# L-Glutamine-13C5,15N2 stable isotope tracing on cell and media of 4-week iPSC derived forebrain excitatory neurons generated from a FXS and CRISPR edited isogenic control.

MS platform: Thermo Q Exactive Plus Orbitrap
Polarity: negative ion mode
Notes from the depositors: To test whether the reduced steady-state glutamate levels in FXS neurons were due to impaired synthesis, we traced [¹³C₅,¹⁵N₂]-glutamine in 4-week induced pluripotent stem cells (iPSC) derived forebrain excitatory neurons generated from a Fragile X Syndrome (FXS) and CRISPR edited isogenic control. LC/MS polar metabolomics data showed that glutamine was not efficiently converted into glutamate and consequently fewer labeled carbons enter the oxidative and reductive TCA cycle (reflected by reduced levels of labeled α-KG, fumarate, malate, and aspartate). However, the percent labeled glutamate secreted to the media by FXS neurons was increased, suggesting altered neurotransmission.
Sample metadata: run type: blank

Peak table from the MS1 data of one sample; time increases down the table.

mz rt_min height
153.030 6.42 9.8e4
127.050 6.42 9.7e4
115.029 6.42 9.5e4
230.068 6.42 9.4e4
232.084 6.42 9.3e4
137.046 6.42 9.3e4
251.105 6.42 8.9e4
95.060 6.42 8.9e4
269.116 6.42 8.5e4
252.100 6.42 8.1e4
238.073 6.42 7.6e4
134.972 6.42 7.4e4
149.071 6.42 7.3e4
258.100 6.42 7.3e4
93.045 6.42 7.2e4
192.077 6.42 7.2e4
267.100 6.42 7.1e4
153.066 6.42 7.0e4
312.172 6.42 7.0e4
126.904 6.42 6.9e4
96.044 6.42 6.9e4
215.056 6.42 6.9e4
281.116 6.42 6.9e4
231.088 6.42 6.8e4
244.084 6.42 6.6e4
236.094 6.42 6.6e4
246.100 6.42 6.5e4
249.089 6.42 6.5e4
282.111 6.42 6.4e4
226.109 6.42 6.0e4
273.111 6.42 6.0e4
264.100 6.42 5.9e4
110.035 6.44 4.2e5
108.019 6.44 3.7e5
125.034 6.44 2.6e5
108.055 6.44 2.1e5
114.018 6.44 1.8e5
116.078 6.44 1.3e5
448.180 6.44 1.1e5
218.104 6.44 1.0e5
